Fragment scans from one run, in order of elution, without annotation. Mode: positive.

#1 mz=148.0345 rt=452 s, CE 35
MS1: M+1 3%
FAINT [≤ 15 %]: 122.0832
MODERATE [15–50 %]: 55.0209,62.9815,80.0492,107.0599,115.0960
INTENSE [> 50 %]: 148.0339

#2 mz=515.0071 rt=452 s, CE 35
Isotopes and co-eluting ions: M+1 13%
INTENSE [> 50 %]: 104.9921,186.9952,268.9982

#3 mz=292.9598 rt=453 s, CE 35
FAINT [≤ 15 %]: 170.0997
INTENSE [> 50 %]: 128.9530

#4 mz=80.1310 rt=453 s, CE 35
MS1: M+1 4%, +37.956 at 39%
FAINT [≤ 15 %]: 42.0415,48.0744,58.0697,61.0916
MODERATE [15–50 %]: 44.0461,60.0743
INTENSE [> 50 %]: 62.0884

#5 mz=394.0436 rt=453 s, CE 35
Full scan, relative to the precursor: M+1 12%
FAINT [≤ 15 %]: 189.0042,230.0371
INTENSE [> 50 %]: 148.0340

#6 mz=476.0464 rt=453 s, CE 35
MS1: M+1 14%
FAINT [≤ 15 %]: 230.0372,312.0403
INTENSE [> 50 %]: 148.0341

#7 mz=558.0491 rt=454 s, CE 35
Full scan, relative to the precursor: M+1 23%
FAINT [≤ 15 %]: 104.9919,230.0373
MODERATE [15–50 %]: 312.0404
INTENSE [> 50 %]: 148.0340

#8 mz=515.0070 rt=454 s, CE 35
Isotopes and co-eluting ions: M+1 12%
FAINT [≤ 15 %]: 104.9918,184.9792,353.0101
INTENSE [> 50 %]: 189.0042,271.0072

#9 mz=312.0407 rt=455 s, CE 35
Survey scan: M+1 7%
FAINT [≤ 15 %]: 68.9244,99.9274,149.0319,160.8030,160.8116,200.1610
MODERATE [15–50 %]: 190.0076,191.0088
INTENSE [> 50 %]: 148.0341,149.0374,189.0044

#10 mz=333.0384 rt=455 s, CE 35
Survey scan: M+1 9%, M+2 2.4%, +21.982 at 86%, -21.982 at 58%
FAINT [≤ 15 %]: 62.9814
MODERATE [15–50 %]: 228.9968
INTENSE [> 50 %]: 189.0043

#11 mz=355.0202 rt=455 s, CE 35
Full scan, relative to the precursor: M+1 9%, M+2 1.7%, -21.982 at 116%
FAINT [≤ 15 %]: 355.0204
INTENSE [> 50 %]: 189.0046

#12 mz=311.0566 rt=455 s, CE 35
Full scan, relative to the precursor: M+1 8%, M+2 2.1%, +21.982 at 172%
FAINT [≤ 15 %]: 62.9815,104.9920,148.0343
INTENSE [> 50 %]: 189.0047

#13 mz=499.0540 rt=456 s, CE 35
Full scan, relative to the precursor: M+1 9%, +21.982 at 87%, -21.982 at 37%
FAINT [≤ 15 %]: 62.9814,128.9532,170.0998,171.1032,354.9943,499.0545
MODERATE [15–50 %]: 167.0223
INTENSE [> 50 %]: 189.0043,355.0196

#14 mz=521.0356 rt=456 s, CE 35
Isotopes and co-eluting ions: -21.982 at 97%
FAINT [≤ 15 %]: 85.9157,86.8961,125.8563,128.9531,135.0025,147.0800,201.0750,320.3491,355.0212,357.1452,521.0346
INTENSE [> 50 %]: 189.0043

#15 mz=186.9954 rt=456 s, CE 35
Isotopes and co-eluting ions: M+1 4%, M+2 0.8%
INTENSE [> 50 %]: 104.9919

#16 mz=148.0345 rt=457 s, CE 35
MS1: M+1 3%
FAINT [≤ 15 %]: 44.9456,62.9816,81.8773,102.0006
MODERATE [15–50 %]: 88.0213,148.0341
INTENSE [> 50 %]: 46.9948,74.0056

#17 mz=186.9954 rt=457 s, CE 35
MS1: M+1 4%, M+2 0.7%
MODERATE [15–50 %]: 44.1206,45.6863,47.3271,48.8092,48.9865,55.5722,61.8026,62.9815,68.6273,68.7367,82.7295,84.0441,103.4308,133.5640,133.6019
INTENSE [> 50 %]: 178.2891

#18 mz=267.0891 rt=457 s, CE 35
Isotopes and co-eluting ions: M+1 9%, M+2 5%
FAINT [≤ 15 %]: 61.8781
MODERATE [15–50 %]: 50.7250,69.5546,71.3410,79.5221,80.8582,106.3964,113.4805,135.5918,180.0201,184.9791,192.0563
INTENSE [> 50 %]: 178.2877

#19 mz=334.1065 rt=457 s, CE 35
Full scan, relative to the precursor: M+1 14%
FAINT [≤ 15 %]: 104.9920,128.9532,169.9856
INTENSE [> 50 %]: 170.1001

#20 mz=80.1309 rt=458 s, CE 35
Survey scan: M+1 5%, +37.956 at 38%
FAINT [≤ 15 %]: 42.0416,48.0744,58.0697,61.0917
MODERATE [15–50 %]: 44.0462,60.0743
INTENSE [> 50 %]: 62.0884

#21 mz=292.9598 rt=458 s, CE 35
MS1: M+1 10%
INTENSE [> 50 %]: 128.9530

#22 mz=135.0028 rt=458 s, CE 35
INTENSE [> 50 %]: 40.8113,42.4344,45.7960,52.2670,56.0868,56.6196,57.7743,59.4846,61.0895,68.1479,76.2924,80.4283,90.7914,94.7181

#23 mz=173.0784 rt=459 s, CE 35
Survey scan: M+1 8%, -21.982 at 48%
MODERATE [15–50 %]: 52.9596,57.0603,61.9576,76.9719,107.0476,121.1142,143.9883
INTENSE [> 50 %]: 86.0961,173.0778

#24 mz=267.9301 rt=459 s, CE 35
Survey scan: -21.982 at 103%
INTENSE [> 50 %]: 52.9660,54.9781,75.0524,104.9920,180.8971,217.1208

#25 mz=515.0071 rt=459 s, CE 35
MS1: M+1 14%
INTENSE [> 50 %]: 104.9919,186.9948,268.9977

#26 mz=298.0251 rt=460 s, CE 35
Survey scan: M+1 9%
FAINT [≤ 15 %]: 133.9819
INTENSE [> 50 %]: 134.0183

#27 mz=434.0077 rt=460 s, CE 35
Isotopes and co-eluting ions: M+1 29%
FAINT [≤ 15 %]: 189.0043,268.9982
MODERATE [15–50 %]: 105.9952,186.9949,187.9983,270.0013
INTENSE [> 50 %]: 104.9919

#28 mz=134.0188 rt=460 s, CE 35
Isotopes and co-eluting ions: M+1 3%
INTENSE [> 50 %]: 42.0210,45.0706,74.0234,104.1176,105.9229,114.1443

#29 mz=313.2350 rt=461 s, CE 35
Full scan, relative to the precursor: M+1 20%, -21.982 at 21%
FAINT [≤ 15 %]: 62.9815,77.0408,114.0549,148.0340,297.9923
MODERATE [15–50 %]: 149.0182,149.0374
INTENSE [> 50 %]: 313.2343

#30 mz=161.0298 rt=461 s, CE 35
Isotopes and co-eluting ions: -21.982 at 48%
FAINT [≤ 15 %]: 93.8595,122.8443,143.0189
MODERATE [15–50 %]: 161.0290
INTENSE [> 50 %]: 62.9814

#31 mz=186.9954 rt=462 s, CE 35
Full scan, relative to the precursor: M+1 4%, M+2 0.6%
INTENSE [> 50 %]: 104.9919

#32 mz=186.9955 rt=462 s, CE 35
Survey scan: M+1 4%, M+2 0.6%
MODERATE [15–50 %]: 48.9972,50.9245
INTENSE [> 50 %]: 104.9920,105.9951

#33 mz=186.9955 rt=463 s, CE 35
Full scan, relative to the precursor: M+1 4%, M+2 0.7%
MODERATE [15–50 %]: 42.7178,44.2921,49.2120,61.1435,62.9814,70.8793,80.5441,86.7035,167.1506
INTENSE [> 50 %]: 50.7251,178.2839,178.2929

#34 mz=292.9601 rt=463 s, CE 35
INTENSE [> 50 %]: 128.9530

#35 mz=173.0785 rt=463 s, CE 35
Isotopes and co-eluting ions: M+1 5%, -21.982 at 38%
MODERATE [15–50 %]: 44.0493,44.0684,73.9299
INTENSE [> 50 %]: 86.0961,173.0777

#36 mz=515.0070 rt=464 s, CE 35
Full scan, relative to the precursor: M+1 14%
INTENSE [> 50 %]: 104.9921,186.9952,268.9982

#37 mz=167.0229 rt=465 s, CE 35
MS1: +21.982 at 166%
MODERATE [15–50 %]: 54.0742,78.9768,104.0573
INTENSE [> 50 %]: 62.9814,121.0837,126.1363

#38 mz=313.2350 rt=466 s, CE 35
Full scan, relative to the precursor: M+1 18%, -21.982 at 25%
FAINT [≤ 15 %]: 59.9596,69.0152,78.0341,103.0029,181.0829,185.1163
MODERATE [15–50 %]: 149.0182
INTENSE [> 50 %]: 313.2344

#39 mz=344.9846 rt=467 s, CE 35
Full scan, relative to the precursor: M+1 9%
FAINT [≤ 15 %]: 75.9619,77.8928,88.0693,89.0592,190.8270,322.2715
MODERATE [15–50 %]: 262.9809
INTENSE [> 50 %]: 104.9919

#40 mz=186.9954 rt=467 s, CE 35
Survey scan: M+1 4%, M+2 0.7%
INTENSE [> 50 %]: 104.9919

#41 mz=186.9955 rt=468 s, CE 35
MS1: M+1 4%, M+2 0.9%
MODERATE [15–50 %]: 42.9067,46.0069,72.9003,128.1309
INTENSE [> 50 %]: 104.9918,105.9953

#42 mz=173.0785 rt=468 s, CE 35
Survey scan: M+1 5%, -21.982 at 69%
MODERATE [15–50 %]: 44.0493,67.0681,90.0563,94.9446,98.0309,116.8712,127.8883,128.8920
INTENSE [> 50 %]: 86.0962,173.0780

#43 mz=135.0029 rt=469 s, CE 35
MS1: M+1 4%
INTENSE [> 50 %]: 41.3069,47.9773,50.4285,50.6778,62.3605,71.6259,78.1831,80.4760,94.5326,99.7593,109.9993,111.8766

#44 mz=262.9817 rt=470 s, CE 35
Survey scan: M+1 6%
FAINT [≤ 15 %]: 62.9661,95.9256,108.0844,162.0282
MODERATE [15–50 %]: 45.0550,62.9816,112.1258,156.9817
INTENSE [> 50 %]: 104.9918

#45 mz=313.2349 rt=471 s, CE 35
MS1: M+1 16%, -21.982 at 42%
FAINT [≤ 15 %]: 73.9277,87.8965,97.9979,131.8315,189.1007,232.0742,270.9573
INTENSE [> 50 %]: 313.2341

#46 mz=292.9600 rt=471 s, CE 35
FAINT [≤ 15 %]: 62.9815,86.0960
INTENSE [> 50 %]: 128.9530

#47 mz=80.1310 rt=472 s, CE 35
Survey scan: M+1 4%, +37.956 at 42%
FAINT [≤ 15 %]: 42.0416,49.0779,61.0917
MODERATE [15–50 %]: 44.0462,60.0743
INTENSE [> 50 %]: 62.0884

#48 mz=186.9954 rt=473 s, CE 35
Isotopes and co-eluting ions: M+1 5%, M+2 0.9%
INTENSE [> 50 %]: 104.9919

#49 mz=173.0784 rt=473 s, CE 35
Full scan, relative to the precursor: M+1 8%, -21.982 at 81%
MODERATE [15–50 %]: 51.0162,52.9164,61.9274
INTENSE [> 50 %]: 86.0961,173.0779

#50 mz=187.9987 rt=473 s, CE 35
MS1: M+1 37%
MODERATE [15–50 %]: 50.9003,58.0862,102.9769,137.0399,178.0405
INTENSE [> 50 %]: 103.0127,104.9921,105.9953

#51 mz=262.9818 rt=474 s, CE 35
MODERATE [15–50 %]: 50.9711,64.0250,66.9268,97.1282,149.0960,157.9759
INTENSE [> 50 %]: 62.9815,104.9919

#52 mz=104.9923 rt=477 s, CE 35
MODERATE [15–50 %]: 59.0003,90.0094
INTENSE [> 50 %]: 45.0334,58.0649,60.0806,64.0155

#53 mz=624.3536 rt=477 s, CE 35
INTENSE [> 50 %]: 69.9945,76.0568,84.0505,184.0934,217.1590,220.8318,275.2162,329.8900,340.9880,350.9982,418.3670,449.9943,512.4412,591.0532

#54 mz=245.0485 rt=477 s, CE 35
FAINT [≤ 15 %]: 104.9920
MODERATE [15–50 %]: 80.9475
INTENSE [> 50 %]: 134.0184

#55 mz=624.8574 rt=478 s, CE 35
MODERATE [15–50 %]: 128.9529,164.0895,182.1575,183.2219,343.6600,360.7610,425.1790,435.0767,435.1944,444.5345,484.5598,563.9261,582.9177
INTENSE [> 50 %]: 134.0182,176.0401

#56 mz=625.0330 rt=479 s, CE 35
MODERATE [15–50 %]: 125.9249,134.0184,136.1263,239.1609,250.8593,290.0225,329.0912,332.9013,424.9337,451.1513,561.4302,562.0971
INTENSE [> 50 %]: 176.0401

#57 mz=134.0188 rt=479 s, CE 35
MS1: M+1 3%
FAINT [≤ 15 %]: 43.0289,45.0527,86.9548,91.0579,128.0204
MODERATE [15–50 %]: 92.0589
INTENSE [> 50 %]: 44.0493

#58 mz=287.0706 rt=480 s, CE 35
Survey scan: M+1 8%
FAINT [≤ 15 %]: 62.9816,86.9927,158.0299
INTENSE [> 50 %]: 134.0186,176.0406

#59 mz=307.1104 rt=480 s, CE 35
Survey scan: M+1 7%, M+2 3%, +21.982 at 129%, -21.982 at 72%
FAINT [≤ 15 %]: 86.9927,136.0479,158.0299
INTENSE [> 50 %]: 134.0186,176.0406

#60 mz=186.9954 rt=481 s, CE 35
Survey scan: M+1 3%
FAINT [≤ 15 %]: 42.9301,44.1298,45.1609,48.6609,64.7700,73.8310,102.8528,131.5688,149.4838,158.3241,158.4238,178.2846
INTENSE [> 50 %]: 104.9919

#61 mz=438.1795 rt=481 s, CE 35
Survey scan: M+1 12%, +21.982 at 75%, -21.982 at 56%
FAINT [≤ 15 %]: 59.0601,307.1104
MODERATE [15–50 %]: 134.0186
INTENSE [> 50 %]: 176.0406

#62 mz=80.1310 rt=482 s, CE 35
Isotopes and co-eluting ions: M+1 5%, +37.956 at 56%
FAINT [≤ 15 %]: 42.0416,47.0255,48.0745,54.9466,61.0916,63.0428
MODERATE [15–50 %]: 44.0462,60.0743
INTENSE [> 50 %]: 62.0884

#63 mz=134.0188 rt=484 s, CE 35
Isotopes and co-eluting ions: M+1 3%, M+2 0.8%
MODERATE [15–50 %]: 64.9867,71.4158,87.3281,88.3373,98.0964,113.6499,115.5637,116.4883
INTENSE [> 50 %]: 47.6663,50.7254,71.7469,134.0184

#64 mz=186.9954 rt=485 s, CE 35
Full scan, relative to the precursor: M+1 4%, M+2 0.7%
FAINT [≤ 15 %]: 178.2878
INTENSE [> 50 %]: 104.9919

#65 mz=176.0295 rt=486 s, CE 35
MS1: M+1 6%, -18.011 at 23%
MODERATE [15–50 %]: 51.0216,51.0588,62.9831,81.9825,86.9926
INTENSE [> 50 %]: 62.9814,134.0184,176.0292

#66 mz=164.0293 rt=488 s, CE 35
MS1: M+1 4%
FAINT [≤ 15 %]: 60.0805,164.0289
MODERATE [15–50 %]: 120.0027
INTENSE [> 50 %]: 62.9814

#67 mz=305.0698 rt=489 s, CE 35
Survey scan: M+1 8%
MODERATE [15–50 %]: 62.9815,120.0029
INTENSE [> 50 %]: 164.0292

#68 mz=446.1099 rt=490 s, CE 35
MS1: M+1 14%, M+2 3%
FAINT [≤ 15 %]: 62.9815,305.0691
MODERATE [15–50 %]: 120.0028
INTENSE [> 50 %]: 164.0289

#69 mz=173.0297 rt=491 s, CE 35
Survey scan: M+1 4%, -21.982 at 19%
FAINT [≤ 15 %]: 44.0493,50.9454,83.8747,99.8896
MODERATE [15–50 %]: 86.0960
INTENSE [> 50 %]: 173.0292

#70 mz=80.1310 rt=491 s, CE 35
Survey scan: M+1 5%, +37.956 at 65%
FAINT [≤ 15 %]: 42.0416,58.0697,75.9491
MODERATE [15–50 %]: 44.0462,60.0743
INTENSE [> 50 %]: 62.0884

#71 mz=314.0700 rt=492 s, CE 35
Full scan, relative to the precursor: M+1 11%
FAINT [≤ 15 %]: 164.0292
INTENSE [> 50 %]: 173.0296

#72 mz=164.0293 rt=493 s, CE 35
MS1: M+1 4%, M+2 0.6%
FAINT [≤ 15 %]: 164.0288
MODERATE [15–50 %]: 120.0027
INTENSE [> 50 %]: 62.9814

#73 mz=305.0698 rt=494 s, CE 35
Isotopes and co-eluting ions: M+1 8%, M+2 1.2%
MODERATE [15–50 %]: 62.9815,120.0030
INTENSE [> 50 %]: 164.0292

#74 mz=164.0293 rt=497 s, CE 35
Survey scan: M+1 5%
FAINT [≤ 15 %]: 60.0806,164.0289
MODERATE [15–50 %]: 120.0028
INTENSE [> 50 %]: 62.9814

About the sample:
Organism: Homo sapiens
Mass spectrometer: Thermo Orbitrap Fusion Lumos Tribrid
This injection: material: bone marrow serum; time: day 28 after CAR T infusion; clinical group: leukemia, long-term responder to CD19 CAR T therapy; treatment: CD19 CAR T cell therapy; method: HILIC positive; outcome: Long-term responders
Study: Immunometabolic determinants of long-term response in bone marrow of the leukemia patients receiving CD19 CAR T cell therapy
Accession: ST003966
